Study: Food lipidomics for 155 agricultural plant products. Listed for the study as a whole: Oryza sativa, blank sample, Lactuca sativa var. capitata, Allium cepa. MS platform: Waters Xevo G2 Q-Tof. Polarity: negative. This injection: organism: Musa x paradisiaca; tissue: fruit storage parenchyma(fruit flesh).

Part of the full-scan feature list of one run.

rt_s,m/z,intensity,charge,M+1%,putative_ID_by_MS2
180,199.805,7.5e2,-,-,
180,109.040,9.6e2,-,-,
181,221.843,1.5e3,-,-,
182,197.808,1.4e3,-,-,
183,195.810,1.0e3,-,-,
183,180.840,1.0e3,-,-,
183,180.837,1.3e3,-,-,
183,255.825,8.1e2,-,-,
185,219.847,1.2e3,-,-,
185,671.468,9.0e2,-,-,
186,107.023,7.7e2,-,-,
187,257.819,8.4e2,-,-,
188,180.839,8.9e2,-,-,
189,734.477,1.2e3,1,49,
189,593.404,9.4e2,-,-,
190,619.422,1.1e4,1,52,
190,609.394,2.4e3,1,57,
192,327.289,1.3e3,-,-,
192,621.428,1.1e3,-,-,
193,219.848,1.0e3,-,-,
193,197.805,9.6e2,-,-,
193,255.823,7.9e2,-,-,
194,853.493,7.4e2,-,-,
195,180.839,1.3e3,-,-,
195,197.809,1.2e3,-,-,
196,597.391,2.6e3,1,28,
196,607.422,8.7e3,1,41,
197,100.933,2.3e3,1,11,
197,803.472,1.0e3,-,-,
198,619.422,7.9e3,1,44,
198,609.394,2.6e3,1,29,
199,736.492,2.8e3,1,64,
199,197.805,1.0e3,-,-,
199,633.433,8.0e2,-,-,
200,195.813,8.9e2,-,-,
200,219.845,1.3e3,-,-,
201,197.810,1.2e3,-,-,
201,221.843,9.0e2,-,-,
201,283.263,8.9e2,-,-,
204,621.438,3.8e4,1,38,
204,611.408,9.3e3,1,43,
204,638.431,9.2e2,-,-,
204,817.481,8.3e2,-,-,
204,109.041,8.3e2,-,-,
206,789.484,8.6e2,-,-,
206,805.489,5.9e3,-,-,
206,158.975,1.5e3,-,-,
207,806.491,3.1e3,1,26,
208,195.810,1.0e3,-,-,
209,738.506,2.0e3,1,57,
209,219.847,9.2e2,-,-,
210,708.465,1.0e3,-,-,
210,705.450,8.2e2,-,-,
210,815.501,7.8e3,1,43,
210,971.550,1.6e3,1,49,
210,998.565,1.0e3,1,82,
210,796.514,9.2e2,-,-,
211,981.583,7.9e3,1,58,
212,932.453,1.6e3,-,-,
213,831.505,6.2e4,1,49,PI 34:3; C43H77O13P [M-H]-
213,929.474,1.6e3,-,-,
213,899.491,1.0e3,1,36,
215,791.502,7.4e3,1,39,
215,857.521,1.6e3,-,-,
216,957.580,3.1e3,1,66,
216,355.320,1.5e3,-,-,
216,569.421,8.1e2,-,-,
216,197.811,7.5e2,-,-,
218,734.478,1.3e4,1,49,PE 36:6; C41H70NO8P [M-H]-
218,807.503,9.8e3,1,38,PI 32:1; C41H77O13P [M-H]-
218,822.531,9.1e3,1,57,PC 36:6; C44H76NO8P [M+HCOO]-
219,743.490,1.3e4,1,45,PG 34:3; C40H73O10P [M-H]-
220,772.521,1.3e3,-,-,
220,707.465,8.9e2,-,-,
221,817.519,8.7e3,1,44,
222,684.462,1.7e3,1,58,
222,1000.590,1.6e3,1,44,
222,937.587,1.3e3,1,47,
223,833.520,3.2e4,1,49,PI 34:2; C43H79O13P [M-H]-
223,983.597,1.1e4,1,54,
223,973.567,1.7e3,1,42,
223,798.529,2.5e3,1,50,
223,720.492,9.6e2,-,-,
223,931.485,8.2e2,-,-,
224,710.480,2.7e3,1,32,
225,843.534,1.3e3,1,61,
225,933.576,3.6e3,1,52,
225,144.881,7.4e2,-,-,
226,822.537,1.7e3,-,-,
227,819.528,1.0e4,-,-,
227,821.529,1.4e3,-,-,
227,811.502,1.2e3,-,-,
227,707.488,1.2e3,-,-,
227,814.515,8.8e2,1,72,
227,571.443,8.0e2,-,-,
229,793.516,1.4e4,1,46,SQDG 32:0; C41H78O12S [M-H]-
229,824.549,1.3e4,1,55,PC 36:5; C44H78NO8P [M+HCOO]-
229,736.493,9.3e3,1,53,PE 36:5; C41H72NO8P [M-H]-
229,745.503,8.7e3,1,48,PG 34:2; C40H75O10P [M-H]-
230,824.542,1.0e4,1,68,PC 36:5; C44H78NO8P [M+HCOO]-
230,765.517,3.8e3,1,30,
230,683.466,3.4e3,1,40,
230,698.479,1.8e3,-,-,
231,959.594,2.3e4,1,53,
231,775.527,1.2e3,1,31,
231,859.532,8.7e2,-,-,
232,686.477,4.3e3,1,34,
232,949.568,2.5e3,1,64,
232,913.589,2.5e3,1,46,
232,1073.576,1.1e3,-,-,
233,976.584,3.6e3,1,54,
233,795.524,2.4e3,1,51,
233,774.530,2.2e3,1,57,
233,913.576,1.4e3,1,81,
233,709.481,1.2e3,-,-,
234,999.619,8.2e2,-,-,
235,985.611,1.5e4,1,59,
235,835.534,4.1e3,1,38,
235,975.581,3.1e3,-,-,
235,1002.604,3.0e3,-,-,
235,939.604,2.1e3,-,-,
235,940.593,1.0e3,-,-,
236,790.519,7.4e2,-,-,
237,1444.006,9.5e2,-,-,
237,1478.047,9.0e2,-,-,
238,721.502,3.3e4,1,35,PG 32:0; C38H75O10P [M-H]-
238,800.546,3.1e4,1,43,PC 34:3; C42H78NO8P [M+HCOO]-
238,935.596,5.5e3,-,-,
238,1435.006,1.1e3,-,-,
238,741.523,9.8e2,-,-,
239,712.493,5.6e4,1,46,PE 34:3; C39H72NO8P [M-H]-
239,821.542,6.8e3,1,47,
239,1427.000,1.5e3,-,-,
239,811.524,1.0e3,-,-,
239,1470.048,8.5e2,-,-,
240,747.517,6.9e3,1,52,
240,383.352,1.6e3,-,-,
240,768.543,1.0e3,-,-,
240,1494.062,1.0e3,1,59,
242,738.509,1.1e4,-,-,PE 36:4; C41H74NO8P [M-H]-
242,826.561,1.0e4,1,45,
242,685.478,2.4e3,1,41,
242,740.525,2.1e3,-,-,
244,961.611,3.3e4,1,42,
244,951.584,4.8e3,1,60,
244,978.599,4.5e3,1,62,
244,1075.589,1.9e3,-,-,
246,688.491,5.0e3,-,-,
247,987.624,1.1e4,1,53,
247,776.548,3.1e3,-,-,
247,941.618,1.1e3,1,65,
247,1005.627,1.1e3,-,-,
247,814.539,1.1e3,-,-,
248,977.603,2.5e3,-,-,
248,777.540,1.6e3,-,-,
249,797.545,2.9e3,-,-,
249,743.536,1.9e3,1,55,
250,792.529,1.6e3,-,-,
251,819.554,1.1e3,-,-,
252,1472.065,1.7e3,1,92,
252,714.509,2.9e4,1,45,PE 34:2; C39H74NO8P [M-H]-
252,802.560,2.8e4,1,55,
252,823.555,5.3e3,1,54,
252,813.530,1.6e3,-,-,
252,1430.022,9.2e2,-,-,
252,816.565,8.1e2,-,-,
252,841.558,8.1e2,-,-,
253,817.542,8.9e2,-,-,
254,937.612,3.6e3,1,57,
255,805.568,1.0e3,-,-,
255,975.628,7.8e2,-,-,
256,828.575,6.7e3,1,66,
256,109.040,7.7e2,-,-,
257,741.530,1.9e3,-,-,
257,820.558,7.8e2,-,-,
258,749.535,1.3e3,-,-,
258,845.560,8.0e2,-,-,
259,963.626,8.9e3,1,48,
259,980.618,2.8e3,1,47,
259,917.612,1.3e3,-,-,
259,801.540,1.0e3,-,-,
260,953.595,3.0e3,1,62,
260,792.534,1.4e3,-,-,
260,819.549,1.3e3,-,-,
260,777.557,8.5e2,-,-,
261,830.589,1.6e3,-,-,
261,790.555,1.1e3,-,-,
261,197.807,9.2e2,-,-,
262,1006.626,9.7e2,-,-,
263,740.523,4.7e3,-,-,
264,800.554,2.8e3,1,40,
264,158.976,1.1e3,-,-,
264,799.556,3.3e3,-,-,
264,789.534,1.1e3,-,-,
264,816.549,1.1e3,-,-,
265,818.547,1.2e3,-,-,
266,991.653,9.6e2,-,-,
266,989.640,5.2e3,-,-,
266,826.566,1.3e3,-,-,
266,991.640,8.7e2,1,67,
266,845.572,8.6e2,-,-,
266,979.610,1.4e3,-,-,
266,818.553,9.9e2,-,-,
267,842.571,8.8e2,-,-,
267,411.387,7.6e2,-,-,
267,990.646,3.7e3,-,-,
267,825.575,3.3e3,-,-,
268,843.575,1.3e3,-,-,
268,109.040,9.8e2,-,-,
268,716.523,3.0e3,1,40,
269,794.544,8.8e2,1,79,
271,866.570,1.4e3,-,-,
272,814.606,2.1e4,1,54,C45H84NO11-
272,804.576,1.4e4,1,49,
272,831.592,1.0e4,1,40,
272,768.600,7.3e3,1,48,C44H83NO9 [M-H]-
272,928.584,5.3e3,1,34,
272,929.580,2.7e3,1,57,
272,853.621,1.5e3,-,-,
272,882.595,1.1e3,-,-,
272,852.636,9.6e2,-,-,
276,671.461,1.2e3,-,-,
276,822.572,9.7e2,-,-,
277,742.539,2.2e3,-,-,
277,815.592,7.5e2,-,-,
278,794.553,7.9e2,-,-,
278,816.622,3.7e3,1,63,
278,743.541,1.3e3,-,-,
279,830.593,3.5e3,-,-,
279,828.573,7.5e2,-,-,
279,833.613,2.3e3,1,41,
279,770.612,1.0e3,1,46,
279,800.539,9.6e2,-,-,
279,806.590,3.0e3,-,-,
280,808.595,1.2e3,-,-,
280,697.480,8.2e2,-,-,
280,930.601,9.6e2,1,86,
280,807.599,1.4e3,-,-,
280,801.573,1.0e3,-,-,
281,581.526,4.2e3,-,-,
281,599.520,8.8e2,-,-,
281,195.810,8.6e2,-,-,
281,100.932,1.7e3,-,-,
281,582.530,1.5e3,1,27,
281,805.570,1.1e3,-,-,
281,571.499,7.9e2,1,54,
282,598.515,2.1e3,-,-,
282,672.471,8.8e2,1,54,
283,695.471,1.1e3,-,-,
283,991.663,1.4e3,1,75,
284,805.584,9.3e2,-,-,
284,818.592,1.6e3,1,56,
285,828.619,2.8e3,1,57,
285,180.839,1.3e3,-,-,
286,845.610,1.3e3,-,-,
286,820.585,1.2e3,-,-,
287,840.577,1.1e3,1,66,
287,197.807,9.8e2,-,-,
287,800.548,8.1e2,-,-,
288,768.556,2.3e3,1,43,
288,828.582,8.6e2,-,-,
289,860.648,1.1e3,-,-,
289,850.619,7.6e2,-,-,
289,830.586,1.0e3,-,-,
290,697.486,1.0e3,-,-,
291,180.835,9.6e2,-,-,
292,802.567,9.0e2,-,-,
292,695.464,8.0e2,1,35,
292,1017.672,1.4e3,1,52,
293,180.839,1.1e3,-,-,
295,197.808,1.0e3,-,-,
295,830.601,9.3e2,-,-,
295,776.622,8.8e2,-,-,
296,669.445,7.8e2,-,-,
297,834.603,9.8e2,1,39,
297,725.924,7.5e2,-,-,
297,802.548,8.4e2,-,-,
298,956.620,1.1e3,1,63,
298,796.628,8.4e2,-,-,
298,842.630,4.4e3,1,55,
298,834.615,1.7e3,-,-,
298,859.627,2.2e3,-,-,
299,894.617,8.7e2,-,-,
299,832.608,2.9e3,-,-,
299,695.458,8.5e2,1,49,
299,669.452,1.0e3,-,-,
299,854.592,7.6e2,-,-,
300,109.039,7.8e2,-,-,
300,695.469,8.0e2,-,-,
300,860.632,8.3e2,-,-,
301,322.713,7.4e2,-,-,
303,695.466,7.9e2,-,-,
303,843.593,8.9e2,-,-,
303,158.975,1.5e3,-,-,
303,698.485,7.4e2,-,-,
304,874.660,8.6e2,-,-,
305,770.571,1.8e3,1,54,
306,844.654,7.8e2,-,-,
306,695.459,8.6e2,-,-,
306,771.583,8.2e2,-,-,
307,844.642,9.7e2,-,-,
307,100.933,1.8e3,-,-,
307,646.556,1.3e3,1,33,
308,176.843,2.0e3,-,-,
308,656.583,1.5e3,-,-,
308,697.481,8.0e2,-,-,
308,626.552,1.5e3,-,-,
308,599.531,9.3e2,-,-,
309,673.571,1.2e3,-,-,
309,609.555,3.5e3,1,45,
309,609.561,4.0e3,1,39,
309,723.535,1.1e3,-,-,
309,627.555,9.2e2,1,27,
309,109.040,7.7e2,-,-,
311,695.471,8.6e2,-,-,
311,842.587,8.3e2,-,-,
312,671.467,1.7e3,1,23,
312,697.487,9.1e2,-,-,
313,868.609,2.6e3,1,42,
313,856.611,1.0e3,-,-,
316,842.673,2.7e3,-,-,
317,879.657,2.6e3,1,85,
317,796.590,2.0e3,-,-,
317,1003.662,1.5e3,1,41,
317,888.679,6.2e3,1,65,
318,878.653,4.8e3,-,-,
318,905.670,3.7e3,1,48,
318,1002.660,1.8e3,-,-,
318,797.597,9.9e2,-,-,
318,158.975,1.7e3,-,-,
319,843.666,9.5e2,1,21,
320,187.939,8.0e2,-,-,
320,180.839,1.4e3,-,-,
322,109.041,1.5e3,-,-,
323,695.465,9.2e2,1,52,
323,700.509,7.8e2,-,-,
326,872.646,8.7e2,-,-,
326,863.635,7.8e2,-,-,
327,871.666,1.7e3,-,-,
327,887.661,1.6e3,1,47,
327,671.468,1.4e3,-,-,
327,882.626,1.3e3,-,-,
327,861.656,1.3e3,-,-,
328,860.642,1.5e3,-,-,
328,882.619,8.4e2,-,-,
329,870.628,2.8e3,-,-,
329,882.630,1.0e3,-,-,
329,109.039,7.8e2,-,-,
330,903.693,1.8e3,-,-,
331,892.667,3.1e3,1,58,
331,883.627,1.1e3,-,-,
331,1016.665,1.0e3,-,-,
331,895.674,7.8e2,-,-,
331,868.615,1.0e3,-,-,
331,902.697,3.9e3,1,59,
331,919.685,2.3e3,1,63,
331,1016.677,1.2e3,-,-,
332,856.685,1.8e3,1,47,
332,894.667,1.7e3,-,-,
332,855.638,8.4e2,-,-,
332,810.601,1.1e3,-,-,
332,1017.672,9.3e2,-,-,
333,176.842,1.5e3,-,-,
334,798.604,2.9e3,1,50,
337,684.614,1.2e3,-,-,
338,637.594,7.4e2,-,-,
339,871.624,1.9e3,-,-,
340,881.652,4.4e3,1,81,
340,1054.747,1.1e3,-,-,
340,1053.731,7.6e2,-,-,
340,843.637,9.4e2,-,-,
341,885.689,8.2e2,-,-,
341,898.644,1.0e3,1,37,
341,901.671,8.9e2,1,39,
342,874.640,1.6e3,-,-,
342,176.843,1.7e3,-,-,
343,884.670,1.8e3,-,-,
344,976.741,8.1e2,-,-,
344,968.662,1.1e3,-,-,
344,844.645,7.4e2,-,-,
345,907.686,2.4e3,-,-,
345,896.649,7.8e2,-,-,
345,916.711,6.0e3,1,60,
345,825.627,2.1e3,-,-,
345,871.715,1.1e3,1,31,
345,969.677,8.9e2,-,-,
346,906.682,4.5e3,-,-,
346,908.682,2.1e3,1,73,
346,872.702,7.5e2,-,-,
346,933.702,3.2e3,1,58,
346,824.619,4.4e3,-,-,
346,870.706,2.0e3,-,-,
346,109.039,9.2e2,-,-,
346,986.715,8.6e2,-,-,
347,968.675,7.8e2,-,-,
347,1031.699,1.1e3,-,-,
348,1073.738,1.7e3,1,73,
348,1029.731,1.0e3,-,-,
349,869.658,1.8e3,-,-,
349,813.620,1.1e3,-,-,
